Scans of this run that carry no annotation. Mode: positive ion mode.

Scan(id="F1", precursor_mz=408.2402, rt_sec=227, mz_array=np.array([120.079, 129.101, 136.075, 197.162, 211.140, 237.133, 242.186, 243.115, 254.161, 259.153, 326.173, 327.183, 329.212, 342.693, 345.238, 351.201, 364.131, 367.239, 373.236, 384.212, 401.225, 408.244]), intensity_array=np.array([351, 309, 220, 252, 229, 203, 162, 146, 418, 158, 999, 120, 126, 130, 174, 125, 123, 127, 251, 133, 241, 204]))

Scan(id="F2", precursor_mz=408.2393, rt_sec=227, mz_array=np.array([86.095, 104.052, 118.087, 120.082, 129.101, 155.079, 173.135, 183.148, 197.164, 201.124, 211.145, 219.077, 229.118, 237.135, 254.159, 263.139, 326.170, 327.168, 351.203, 367.238, 373.234, 401.232]), intensity_array=np.array([126, 170, 90, 114, 458, 82, 90, 539, 87, 111, 237, 77, 90, 85, 198, 84, 999, 227, 86, 77, 139, 101]))

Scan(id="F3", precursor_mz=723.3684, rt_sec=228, mz_array=np.array([185.163, 213.160, 232.128, 243.134, 247.144, 300.189, 343.160, 360.227, 361.169, 361.229, 429.199, 474.254, 489.268, 490.277, 603.320, 604.312, 652.302, 703.366, 704.377, 720.393, 721.396, 723.365]), intensity_array=np.array([467, 765, 129, 110, 453, 156, 103, 215, 198, 107, 114, 251, 262, 158, 129, 150, 136, 133, 133, 999, 773, 449]))

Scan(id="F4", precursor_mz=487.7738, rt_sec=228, mz_array=np.array([86.094, 120.079, 129.100, 132.099, 136.074, 173.128, 197.128, 199.179, 200.181, 201.124, 215.138, 216.140, 227.177, 229.153, 242.151, 243.133, 244.136, 249.157, 250.128, 263.140, 284.126, 485.275]), intensity_array=np.array([181, 392, 220, 152, 110, 99, 187, 192, 90, 130, 999, 109, 198, 120, 189, 423, 99, 102, 94, 103, 113, 111]))

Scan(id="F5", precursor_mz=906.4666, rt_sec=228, mz_array=np.array([110.072, 215.135, 231.095, 263.140, 311.175, 334.135, 340.150, 343.161, 357.174, 437.214, 502.229, 553.290, 573.216, 599.287, 614.294, 755.750, 858.581, 902.511, 903.508, 904.491, 904.533, 906.463]), intensity_array=np.array([76, 84, 83, 103, 97, 75, 78, 79, 105, 74, 98, 105, 75, 74, 76, 79, 73, 439, 514, 109, 105, 999]))

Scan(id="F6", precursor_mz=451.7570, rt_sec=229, mz_array=np.array([86.094, 113.070, 128.104, 129.106, 173.127, 174.131, 185.095, 201.121, 229.153, 230.078, 237.133, 254.160, 255.161, 279.164, 293.161, 302.168, 351.699, 352.195, 373.235, 384.202, 401.230, 449.237]), intensity_array=np.array([80, 31, 51, 36, 999, 88, 31, 138, 38, 42, 112, 195, 31, 59, 45, 70, 115, 42, 51, 73, 150, 46]))

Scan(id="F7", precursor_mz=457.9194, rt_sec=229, mz_array=np.array([86.097, 120.080, 129.101, 143.044, 186.058, 186.123, 187.140, 199.179, 202.081, 215.137, 227.172, 229.149, 233.149, 234.150, 243.143, 245.074, 303.203, 304.206, 328.223, 416.287, 441.310, 454.109]), intensity_array=np.array([340, 256, 999, 254, 174, 890, 274, 698, 273, 458, 334, 462, 707, 181, 469, 174, 738, 192, 457, 543, 315, 181]))

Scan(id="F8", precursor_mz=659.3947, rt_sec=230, mz_array=np.array([215.135, 229.153, 230.079, 279.130, 343.166, 359.167, 376.184, 411.222, 414.196, 415.223, 415.259, 423.730, 446.240, 458.235, 473.239, 528.299, 570.283, 573.281, 608.801, 657.312, 657.363, 659.389]), intensity_array=np.array([331, 513, 282, 253, 350, 239, 277, 251, 349, 500, 299, 275, 365, 765, 284, 366, 324, 299, 248, 247, 999, 721]))

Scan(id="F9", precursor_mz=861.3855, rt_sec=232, mz_array=np.array([263.137, 603.299, 642.316, 661.324, 840.267, 843.141, 843.884, 844.125, 845.411, 845.809, 854.113, 856.881, 857.472, 857.613, 857.878, 858.111, 858.484, 858.612, 859.427, 859.484, 859.871, 861.383]), intensity_array=np.array([6, 5, 5, 6, 5, 6, 5, 11, 7, 5, 6, 11, 8, 9, 8, 16, 8, 6, 10, 6, 17, 999]))

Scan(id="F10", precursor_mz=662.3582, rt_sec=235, mz_array=np.array([86.097, 145.096, 173.093, 201.125, 215.138, 216.143, 229.159, 299.173, 362.202, 387.153, 414.176, 415.257, 419.160, 430.230, 446.238, 458.237, 506.231, 526.307, 605.333, 659.510, 660.364, 662.356]), intensity_array=np.array([111, 274, 285, 81, 342, 79, 88, 199, 80, 97, 98, 185, 78, 82, 211, 220, 78, 79, 156, 84, 280, 999]))

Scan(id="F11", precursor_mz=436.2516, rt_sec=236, mz_array=np.array([86.096, 102.052, 120.079, 129.101, 143.115, 157.097, 159.091, 166.084, 171.113, 186.125, 198.127, 209.094, 215.135, 226.119, 233.159, 270.179, 271.147, 279.170, 280.171, 314.193, 369.147, 386.178]), intensity_array=np.array([501, 170, 551, 597, 693, 625, 222, 807, 676, 194, 172, 228, 347, 285, 168, 461, 358, 425, 246, 408, 182, 999]))

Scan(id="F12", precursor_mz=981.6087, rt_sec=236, mz_array=np.array([204.132, 215.146, 229.161, 539.246, 540.259, 665.313, 678.176, 751.351, 752.882, 758.376, 764.396, 801.338, 815.608, 822.418, 827.783, 861.387, 862.598, 869.645, 929.054, 938.332, 979.475, 981.609]), intensity_array=np.array([29, 27, 43, 48, 30, 32, 27, 25, 27, 25, 24, 27, 24, 39, 32, 68, 31, 34, 26, 29, 31, 999]))

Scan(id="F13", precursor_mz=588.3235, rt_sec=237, mz_array=np.array([86.096, 120.078, 129.101, 215.136, 229.118, 229.154, 231.097, 233.164, 234.166, 261.160, 262.163, 344.178, 390.198, 460.246, 504.244, 515.787, 529.782, 545.336, 573.333, 574.334, 579.810, 588.325]), intensity_array=np.array([90, 386, 68, 113, 96, 71, 111, 999, 165, 357, 69, 124, 95, 188, 89, 68, 176, 93, 390, 141, 68, 378]))

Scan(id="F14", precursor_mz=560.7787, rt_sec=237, mz_array=np.array([86.094, 132.100, 136.074, 166.083, 201.125, 215.139, 223.107, 231.167, 242.148, 243.154, 251.100, 287.135, 355.231, 356.234, 380.145, 381.150, 398.167, 399.168, 493.229, 497.234, 498.249, 559.267]), intensity_array=np.array([190, 287, 238, 233, 202, 288, 999, 211, 458, 194, 832, 193, 390, 215, 939, 186, 735, 222, 379, 504, 172, 174]))

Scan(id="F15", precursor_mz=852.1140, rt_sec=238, mz_array=np.array([462.700, 587.288, 676.657, 702.895, 738.451, 786.940, 807.992, 833.947, 841.464, 841.872, 843.110, 843.364, 843.622, 845.298, 846.131, 847.894, 849.371, 850.062, 850.292, 850.370, 850.438, 852.117]), intensity_array=np.array([117, 94, 99, 114, 96, 85, 289, 96, 101, 92, 91, 123, 245, 114, 97, 89, 86, 123, 86, 92, 214, 999]))

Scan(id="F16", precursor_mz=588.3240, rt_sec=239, mz_array=np.array([86.094, 120.079, 229.152, 231.095, 233.164, 234.166, 243.133, 261.159, 262.161, 344.147, 344.183, 390.205, 456.252, 460.250, 494.265, 494.766, 515.786, 516.286, 529.781, 573.335, 574.333, 588.323]), intensity_array=np.array([82, 390, 59, 105, 999, 160, 68, 432, 71, 62, 87, 87, 76, 204, 112, 59, 82, 56, 102, 396, 108, 301]))

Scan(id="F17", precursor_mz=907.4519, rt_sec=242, mz_array=np.array([230.075, 272.156, 277.117, 289.184, 315.162, 343.161, 417.175, 418.233, 434.206, 490.229, 491.227, 548.275, 565.296, 619.268, 620.276, 759.323, 760.329, 776.349, 864.446, 890.411, 892.419, 907.452]), intensity_array=np.array([197, 166, 166, 143, 185, 999, 117, 168, 130, 258, 128, 301, 202, 444, 130, 200, 121, 153, 199, 208, 105, 995]))

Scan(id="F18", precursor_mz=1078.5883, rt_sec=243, mz_array=np.array([325.184, 430.259, 438.229, 453.241, 524.280, 624.333, 641.361, 642.362, 643.361, 649.327, 754.445, 762.415, 763.419, 852.855, 890.483, 891.503, 961.515, 962.525, 963.509, 1061.598, 1076.526, 1078.587]), intensity_array=np.array([110, 47, 107, 216, 135, 75, 999, 386, 125, 98, 98, 324, 119, 44, 80, 56, 117, 82, 52, 44, 48, 279]))

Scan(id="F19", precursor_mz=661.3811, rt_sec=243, mz_array=np.array([101.069, 120.080, 143.116, 157.095, 167.079, 171.111, 185.091, 215.139, 229.120, 231.168, 242.158, 247.144, 248.138, 271.172, 280.164, 298.174, 299.172, 300.167, 362.207, 415.255, 416.255, 446.244]), intensity_array=np.array([216, 291, 309, 112, 238, 490, 345, 884, 106, 147, 93, 107, 143, 145, 421, 217, 999, 198, 243, 580, 172, 110]))

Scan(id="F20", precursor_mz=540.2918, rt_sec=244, mz_array=np.array([86.094, 120.077, 136.071, 166.082, 173.127, 174.131, 189.124, 201.122, 212.103, 229.155, 242.144, 263.140, 277.118, 297.156, 298.163, 298.191, 299.165, 325.149, 325.187, 453.248, 531.282, 538.317]), intensity_array=np.array([73, 45, 47, 72, 999, 69, 37, 250, 53, 91, 51, 84, 64, 161, 51, 39, 47, 145, 75, 93, 64, 79]))

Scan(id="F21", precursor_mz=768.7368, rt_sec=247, mz_array=np.array([145.095, 173.091, 229.165, 293.108, 390.196, 493.188, 518.225, 522.734, 544.262, 546.361, 557.316, 607.413, 608.415, 609.429, 640.264, 672.343, 704.462, 705.457, 765.359, 765.510, 766.498, 768.737]), intensity_array=np.array([69, 168, 98, 71, 79, 73, 102, 68, 70, 97, 84, 240, 89, 75, 95, 97, 169, 156, 87, 176, 106, 999]))

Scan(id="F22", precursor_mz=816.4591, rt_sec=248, mz_array=np.array([159.090, 203.137, 255.150, 272.179, 297.150, 300.170, 315.168, 344.189, 399.210, 428.251, 455.249, 501.248, 517.279, 544.253, 586.337, 588.317, 596.314, 614.331, 615.339, 658.318, 699.409, 816.462]), intensity_array=np.array([171, 142, 128, 261, 143, 308, 174, 176, 124, 250, 132, 325, 181, 120, 208, 143, 326, 476, 182, 160, 142, 999]))

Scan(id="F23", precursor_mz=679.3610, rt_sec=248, mz_array=np.array([120.080, 138.971, 201.133, 217.116, 229.155, 230.077, 263.137, 274.123, 313.158, 322.160, 344.183, 349.156, 356.216, 366.145, 457.665, 594.657, 675.983, 676.320, 676.399, 677.330, 677.374, 679.360]), intensity_array=np.array([166, 46, 44, 50, 137, 65, 168, 60, 50, 45, 85, 66, 72, 50, 48, 54, 56, 56, 49, 80, 91, 999]))

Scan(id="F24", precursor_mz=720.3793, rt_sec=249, mz_array=np.array([200.137, 215.139, 228.131, 229.151, 243.126, 261.156, 263.138, 264.143, 283.130, 316.149, 323.170, 329.189, 359.179, 430.240, 505.262, 629.845, 630.342, 642.000, 718.276, 718.419, 718.716, 720.386]), intensity_array=np.array([338, 259, 260, 170, 245, 169, 866, 198, 999, 235, 169, 209, 185, 182, 174, 226, 380, 216, 168, 180, 180, 634]))

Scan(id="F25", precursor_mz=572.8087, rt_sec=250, mz_array=np.array([86.095, 120.080, 185.129, 213.157, 215.138, 219.151, 225.068, 227.174, 233.154, 273.131, 274.129, 285.107, 301.128, 303.175, 340.263, 362.210, 369.188, 414.216, 416.255, 426.197, 439.326, 441.265]), intensity_array=np.array([146, 257, 199, 152, 366, 220, 135, 254, 207, 999, 175, 197, 278, 143, 174, 280, 148, 208, 303, 150, 144, 147]))

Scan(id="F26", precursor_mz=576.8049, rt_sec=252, mz_array=np.array([120.080, 186.128, 201.120, 217.134, 219.148, 220.154, 230.071, 245.126, 247.141, 263.130, 279.172, 288.203, 315.160, 316.150, 362.207, 363.205, 417.252, 476.216, 564.312, 565.314, 574.309, 576.805]), intensity_array=np.array([352, 76, 88, 115, 999, 152, 80, 60, 407, 102, 62, 96, 74, 62, 212, 109, 74, 60, 347, 91, 63, 344]))

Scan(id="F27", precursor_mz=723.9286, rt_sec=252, mz_array=np.array([86.096, 187.144, 229.153, 230.160, 251.102, 288.153, 316.149, 317.149, 401.239, 425.768, 429.232, 430.235, 509.818, 510.322, 511.255, 562.284, 597.321, 598.318, 609.851, 638.328, 721.401, 723.930]), intensity_array=np.array([61, 92, 999, 91, 106, 115, 917, 85, 123, 197, 549, 123, 350, 230, 54, 56, 66, 65, 58, 52, 55, 582]))

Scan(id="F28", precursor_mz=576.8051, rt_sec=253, mz_array=np.array([103.052, 120.080, 121.082, 159.091, 217.134, 219.148, 220.152, 230.076, 245.129, 247.144, 248.146, 288.202, 300.155, 329.143, 343.159, 361.189, 362.202, 417.245, 476.217, 564.313, 565.315, 576.806]), intensity_array=np.array([38, 649, 99, 40, 48, 999, 172, 118, 43, 323, 80, 89, 47, 74, 56, 80, 72, 120, 85, 413, 147, 193]))

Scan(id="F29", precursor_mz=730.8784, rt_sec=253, mz_array=np.array([147.109, 187.142, 188.150, 202.083, 205.093, 215.136, 229.153, 259.104, 263.137, 339.204, 344.191, 375.199, 377.140, 487.261, 504.281, 505.273, 567.314, 571.339, 727.410, 728.081, 728.396, 730.883]), intensity_array=np.array([161, 564, 156, 151, 158, 206, 264, 334, 190, 334, 422, 157, 191, 152, 999, 261, 277, 200, 210, 254, 201, 240]))

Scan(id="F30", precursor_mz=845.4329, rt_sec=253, mz_array=np.array([276.128, 415.255, 416.244, 519.230, 562.323, 689.347, 730.341, 777.885, 778.397, 778.902, 786.899, 787.390, 808.000, 842.415, 842.935, 843.132, 843.370, 843.551, 843.637, 843.758, 843.874, 845.434]), intensity_array=np.array([93, 476, 84, 67, 74, 79, 69, 123, 107, 103, 76, 128, 204, 73, 111, 143, 201, 68, 149, 73, 264, 999]))

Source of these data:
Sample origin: Homo sapiens
Mass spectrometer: maXis
Preparation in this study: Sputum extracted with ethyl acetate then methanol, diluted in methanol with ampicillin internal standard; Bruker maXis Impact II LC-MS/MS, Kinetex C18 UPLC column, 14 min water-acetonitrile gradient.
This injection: method: Bruker maXis Impact II, C18 reversed-phase LC-MS/MS; material: sputum; clinical group: cystic fibrosis; extract: ethyl acetate and methanol
Title: Longitudinal CF Sputum Samples
Tags: Cystic Fibrosis
Accession: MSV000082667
